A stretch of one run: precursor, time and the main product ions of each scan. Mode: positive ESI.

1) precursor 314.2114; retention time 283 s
314.2113:100
159.0647:35
175.0609:25
172.0750:20
184.0749:18
198.0919:16
162.0559:15
160.0712:15
174.0527:13
188.0681:12
185.0813:11
296.1990:11
158.0602:9
183.0655:9
212.1042:7
176.0705:7
186.0895:7
224.0996:7
196.0767:7
146.0583:7
216.0999:5
202.0879:5
130.0649:4
199.0978:4
211.0886:4
226.1267:4
312.2072:3
254.1504:3
177.0718:3
210.0858:3
131.0642:3
171.0690:3
189.0759:3
145.0572:2
214.0908:2
163.0527:2

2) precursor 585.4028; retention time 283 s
298.2157:100
288.1960:30
299.2192:20
296.1957:12
300.1994:9
289.1962:6
159.0694:4
297.1974:3
286.1954:3
173.0826:2
314.2126:2
172.0678:2
193.0795:2
272.2108:1
301.2296:1
306.3682:1
223.1184:1
261.2288:1
290.2029:1
155.1055:1
185.0777:1
303.2189:1
146.0646:1
306.1117:1
160.0695:1
435.5257:1
199.9325:1
581.7313:1
183.0628:1
480.1944:1
270.1789:1

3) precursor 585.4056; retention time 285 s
298.2155:100
288.1956:39
299.2193:21
296.1979:15
289.2016:9
300.2112:3
159.0671:3
314.2069:3
286.1947:3
297.2061:2
299.1246:2
228.1161:1
172.0803:1
242.1104:1
215.0988:1
284.1996:1
301.1942:1
312.1972:1
187.0775:1
225.1127:1
287.2194:1
290.1978:1
469.3473:1
270.1725:1
272.2002:1
310.2181:1
285.2029:1
291.2136:1

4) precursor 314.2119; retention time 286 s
314.2109:100
159.0665:76
172.0748:54
175.0611:45
184.0741:23
158.0591:21
188.0706:20
198.0908:17
160.0715:14
173.0796:13
296.1994:10
176.0677:9
162.0545:8
202.0848:8
312.2278:8
216.1010:7
146.0594:7
147.0657:7
186.0850:6
199.0970:6
174.0559:6
212.1046:5
185.0811:5
130.0645:5
189.0745:5
196.0732:4
210.0918:4
144.0458:4
183.0674:4
197.0791:3
226.1195:3
132.0454:3
224.1034:3
298.2143:3
200.1045:2
228.1409:2

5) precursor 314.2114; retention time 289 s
314.2109:100
159.0669:50
172.0760:38
175.0616:24
188.0701:20
184.0763:19
312.2280:17
162.0538:14
160.0726:14
296.2007:8
202.0854:8
173.0807:7
174.0505:7
198.0864:7
158.0607:7
176.0666:6
196.0740:6
212.1050:5
224.1077:5
216.1005:4
185.0823:4
230.1196:4
186.0790:4
183.0669:4
189.0705:4
199.0907:4
146.0623:3
147.0616:3
200.1037:3
116.0481:3
210.0865:3
170.0540:2
197.0803:2
187.0916:2
226.1153:2
214.1097:2

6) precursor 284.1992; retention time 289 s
186.0554:100
284.2006:71
175.0610:58
184.0748:43
159.0661:21
188.0689:20
172.0757:20
174.0518:13
200.0714:12
185.0830:12
202.0882:12
198.0912:11
201.0786:7
146.0611:7
187.0557:5
199.0932:4
168.0832:4
176.0655:4
160.0671:4
147.0641:4
189.0801:4
216.1047:4
130.0620:2
214.0854:2
115.0575:2
182.0981:2
161.0555:2
173.0860:2
129.0579:2
156.0812:2
165.8676:2
170.0890:2
197.0856:2
244.1337:2
212.0788:2
131.0788:1

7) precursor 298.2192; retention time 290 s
298.2197:100
159.0682:47
172.0759:44
173.0812:11
160.0722:5
186.0896:3
184.0742:3
198.0900:3
296.1994:3
158.0597:2
145.0518:2
199.0974:1
200.1033:1
185.0816:1
146.0581:1
174.0833:1
212.1056:1
210.0896:1
187.0916:1
214.1206:1

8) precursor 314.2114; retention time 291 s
314.2104:100
159.0679:63
172.0746:41
184.0744:32
175.0601:30
312.2266:27
188.0701:16
162.0544:13
174.0517:11
185.0797:11
158.0571:10
160.0710:10
198.0876:9
146.0609:9
186.0858:9
176.0662:9
216.1006:9
183.0666:7
173.0807:6
199.0950:5
189.0769:5
200.1003:5
197.0753:4
296.1974:4
212.1016:4
196.0767:4
238.1191:3
147.0688:3
210.0898:3
202.0891:3
203.0898:2
177.0632:2
214.1109:2
211.0959:2
230.1220:2
229.1350:2

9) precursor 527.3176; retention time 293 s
211.1281:100
527.3253:66
381.2600:54
357.1808:38
382.2802:17
358.2008:15
169.0435:12
240.1115:11
355.2959:9
177.1014:8
270.1747:8
235.0322:8
342.2260:8
229.1477:7
314.2169:7
379.2476:7
399.2796:7
320.1085:7
153.1275:6
263.1282:6

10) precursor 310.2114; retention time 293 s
159.0678:100
310.2153:53
172.0754:42
184.0744:37
185.0837:18
196.0762:16
160.0740:11
186.0869:11
198.0883:10
174.0530:10
158.0556:8
173.0829:7
210.0871:7
238.1205:7
175.0604:6
130.0666:6
200.0995:5
224.1105:5
183.0732:5
146.0571:4
176.0713:4
225.1106:3
188.0578:3
212.1059:3
213.1033:3
168.0803:3
177.0759:3
199.0673:3
154.0754:2
242.1108:2
162.0546:2
214.1280:2
222.0821:2
166.0650:2
284.2031:2
105.0440:2

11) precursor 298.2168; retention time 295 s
298.2165:100
172.0740:43
159.0667:37
296.1995:19
184.0744:18
210.0882:10
173.0804:10
185.0810:8
175.0608:7
160.0710:6
183.0696:5
196.0740:5
186.0883:4
198.0902:3
168.0844:3
212.1038:3
211.0970:2
146.0610:2
158.0590:2
200.0693:2
147.0678:2
224.1057:2
187.0894:2
188.0675:2
199.0896:2
174.0588:2
145.0573:2
202.0828:1
162.0562:1
156.0770:1
118.0716:1
214.1174:1
95.0880:1
227.1576:1
170.0827:1
142.0636:1

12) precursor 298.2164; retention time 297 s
298.2169:100
159.0677:48
172.0744:31
184.0747:22
185.0830:13
186.0903:9
173.0798:7
296.2041:7
198.0894:5
211.0952:4
175.0615:3
160.0723:3
210.0924:2
196.0732:2
170.0569:2
146.0565:2
200.1068:2
168.0807:2
145.0510:2
187.0948:2
199.0974:1
176.0647:1
282.1855:1
158.0552:1
197.0714:1
169.0869:1
183.0684:1
110.0069:1
167.0680:1
144.0432:1
174.0648:1
188.0717:1
254.1536:1
242.1556:1
130.0661:1
178.0627:1

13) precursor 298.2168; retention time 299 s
298.2156:100
159.0672:33
184.0740:32
172.0746:27
185.0810:18
198.0902:8
186.0884:7
173.0794:6
199.0961:4
296.1992:3
211.0948:3
160.0722:3
175.0618:3
168.0783:2
210.0877:2
174.0684:2
146.0651:1
228.1353:1
158.0611:1
196.0734:1
187.0891:1
145.0491:1
212.1101:1
167.0678:1
183.0670:1
200.1043:1
162.0506:1
156.0852:1
197.0829:1
243.1622:1
132.0727:1
259.0382:1
129.1155:1
130.0613:1

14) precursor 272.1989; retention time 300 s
272.2011:100
270.1859:45
184.0748:23
175.0552:22
159.0697:19
172.0752:19
158.0597:6
168.0878:6
186.0798:6
160.0776:6
185.0799:6
147.0673:5
214.1177:5
104.0465:5
188.0669:5
228.1058:4
201.1143:4
173.0859:3

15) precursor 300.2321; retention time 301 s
300.2320:100
298.2162:56
159.0667:36
184.0744:26
172.0746:20
185.0832:15
173.0801:6
186.0881:5
168.0777:3
160.0703:3
198.0882:3
175.0622:2
158.0594:1
199.0946:1
214.1200:1
242.1505:1
169.0812:1
187.0913:1
145.0530:1
162.0493:1

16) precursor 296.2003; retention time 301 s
184.0750:100
159.0666:64
185.0825:47
296.2004:28
172.0731:27
210.0878:17
198.0912:14
168.0788:11
186.0891:11
160.0683:8
173.0816:6
183.0676:5
211.0959:5
170.0611:3
196.0780:3
200.1063:3
199.0975:3
156.0776:2
145.0524:2
197.0793:2
212.1081:2
158.0540:2
167.0680:2
214.1241:2
130.0642:1
289.1775:1
232.9157:1
279.2060:1
162.0522:1
169.0803:1
81.0719:1
280.2132:1
120.0534:1
238.1098:1
154.0591:1
188.8966:1

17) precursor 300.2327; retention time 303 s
300.2323:100
298.2170:47
159.0679:34
172.0739:19
184.0756:16
185.0815:8
186.0878:5
173.0796:4
160.0705:3
198.0914:3
175.0612:1
168.0809:1
158.0581:1
199.0914:1
200.1035:1
212.1058:1
146.0576:1
214.1179:1
228.1401:1
242.1482:1
162.0511:1
174.0827:1

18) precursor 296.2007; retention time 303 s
184.0746:100
159.0664:62
172.0760:38
185.0831:36
296.1987:35
198.0908:25
186.0896:18
210.0915:16
168.0793:10
183.0668:9
196.0749:7
199.0956:7
211.0957:7
173.0813:7
212.1045:4
158.0568:4
200.1039:4
160.0730:3
187.0947:3
169.0804:3
225.1125:3
170.0539:2
197.0805:2
130.0662:2
170.1803:2
228.1361:2
213.1027:2
163.0343:2
145.0509:1
177.0508:1
256.1602:1
155.0656:1
218.1570:1
194.0991:1
228.7902:1

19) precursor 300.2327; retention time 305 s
300.2324:100
298.2162:45
159.0671:33
172.0753:18
184.0753:17
185.0814:8
160.0724:4
173.0811:4
186.0895:3
198.0907:2
168.0800:2
158.0588:1
175.0653:1
199.0923:1
200.0973:1
214.1210:1
130.0640:1

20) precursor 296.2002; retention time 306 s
184.0750:100
185.0823:54
172.0748:44
159.0677:43
186.0891:15
198.0902:14
173.0824:10
296.1966:8
158.0587:7
168.0796:6
177.0398:4
187.0940:4
210.0916:4
199.0949:3
183.0678:3
170.0618:3
156.0832:3
226.1240:3
171.0878:2
160.0734:2
214.1181:2
200.1027:2
196.0732:2
133.0489:2
197.0853:2
268.1243:2
104.0466:1
149.0297:1
167.0763:1
209.1111:1
212.1032:1
243.1626:1
217.0755:1
130.0662:1
237.2354:1
169.0844:1

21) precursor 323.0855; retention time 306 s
178.0309:100
146.0584:49
198.0910:24
150.0343:18
172.0792:17
199.0946:16
179.0316:15
92.0484:15
120.0417:14
184.0707:10
230.0318:10
196.0777:9
180.0289:8
185.0861:7
186.0412:7
281.0793:6
159.0745:6
151.0361:6
110.9851:6
110.8710:5
114.0409:5
224.0998:5
81.0719:5
173.0610:4
217.9969:4
308.2897:4
190.0231:4
160.0257:4
161.0271:4
282.0893:4
212.1082:3
121.0542:3
152.0248:3
164.9820:3
174.0855:3
214.0807:3

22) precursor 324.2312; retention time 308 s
324.2330:100
198.0895:63
172.0730:61
184.0751:46
178.0277:28
159.0651:27
199.0919:22
185.0805:17
160.0721:15
146.0606:14
200.0738:12
187.0949:11
226.1180:11
224.1001:10
183.0683:9
186.0875:9
128.0534:9
212.1022:8
120.0397:8
168.0832:6
123.1179:6
171.0666:6
82.9943:6
137.0041:6
179.0318:5
191.0372:5
145.0495:5
162.0594:5
74.0190:5
150.0431:5
175.0627:5
322.2212:5
177.9503:5
181.0502:4
192.0534:4
158.0524:4

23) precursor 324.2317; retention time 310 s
324.2322:100
172.0739:49
198.0903:43
184.0743:38
159.0668:31
199.0964:26
186.0876:16
173.0785:11
185.0813:10
160.0737:10
190.0268:7
200.1056:5
224.1064:4
168.0800:4
214.1237:4
182.0957:4
145.0497:3
210.0939:3
146.0260:3
178.0326:3
225.1101:3
183.0666:3
256.1604:2
197.0897:2
177.0504:2
120.0468:2
271.1289:2
170.8465:2
238.1106:2
187.0952:2
296.1956:2
161.0679:2
196.0760:2
248.0981:2
130.0665:2
285.1817:2

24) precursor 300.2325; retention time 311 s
300.2325:100
298.2173:39
184.0748:21
159.0674:20
172.0754:16
185.0829:9
186.0871:4
173.0807:3
160.0701:2
168.0803:2
198.0900:2
187.0919:1
174.0857:1
169.0820:1
214.1214:1
130.0650:1

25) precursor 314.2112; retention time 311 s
314.2117:100
312.2304:33
175.0628:31
159.0675:27
198.0916:21
184.0736:16
188.0716:16
172.0759:14
158.0579:11
146.0591:10
186.0879:10
174.0571:9
189.0729:8
162.0543:8
147.0675:7
160.0704:5
173.0793:5
214.1170:4
202.0846:4
240.1376:3
176.0656:3
216.1013:3
183.0693:3
226.1206:3
244.1370:3
199.0861:3
298.2159:3
161.0766:2
200.1004:2
185.0846:2
213.0661:2
227.1362:2
263.1179:2
280.7108:2
144.0416:2
228.1189:2

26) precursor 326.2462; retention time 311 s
326.2473:100
172.0755:37
324.2320:37
159.0674:18
198.0916:17
184.0753:15
173.0799:10
160.0735:7
185.0833:7
199.0964:5
186.0896:4
183.0705:3
187.0947:2
214.1184:2
158.0617:2
200.1017:2
210.0901:2
211.0975:2
238.1221:2
224.1042:2
240.1412:1
168.0867:1
196.0761:1
161.0791:1
190.0339:1
174.0785:1
226.1197:1
175.0616:1
282.1972:1
144.0790:1
130.0686:1
230.1164:1
254.1521:1
212.1007:1
270.1852:1
188.0704:1

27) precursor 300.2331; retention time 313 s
300.2331:100
159.0679:20
298.2179:15
172.0762:13
184.0746:8
185.0828:3
160.0721:3
173.0807:3
186.0906:3
214.1178:1
198.0914:1
228.1374:1
161.0755:1
200.1041:1

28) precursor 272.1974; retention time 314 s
272.2013:100
270.1813:35
159.0666:32
175.0614:31
172.0769:20
185.0780:19
184.0780:18
198.0868:14
170.0560:9
176.0680:7
268.1668:7
168.0835:7
130.0682:6
166.0486:6
173.0867:6
169.0683:5
188.0817:5

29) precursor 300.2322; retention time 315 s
300.2319:100
159.0674:28
172.0747:16
298.2154:16
184.0748:9
185.0794:5
173.0835:3
160.0713:3
186.0880:2
168.0869:2
175.0616:1
214.1102:1
198.0940:1
145.0529:1
187.0897:1
146.0541:1
130.0637:1
242.1576:1
200.1131:1
170.0477:1
174.0808:1
115.0782:1
228.1357:1
222.0916:1

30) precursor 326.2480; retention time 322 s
326.2482:100
172.0757:35
324.2322:24
159.0675:18
198.0911:15
184.0756:11
173.0802:9
160.0741:5
185.0836:5
186.0882:4
199.0937:3
200.1025:3
210.0911:2
183.0680:2
174.0845:1
214.1198:1
146.0308:1
212.1050:1
197.0740:1
228.1378:1
211.0913:1
171.0649:1
168.0794:1
182.0962:1
161.0700:1
196.0722:1
226.1218:1
158.0603:1
175.0647:1
224.1065:1
170.0573:1

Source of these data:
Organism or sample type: Pseudomonas aeruginosa
Instrument: microTOF LC
Extract: ethyl acetate/methanol
Genotype: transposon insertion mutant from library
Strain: PA14
Dataset: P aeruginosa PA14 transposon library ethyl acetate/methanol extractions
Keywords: proteomics
Accession: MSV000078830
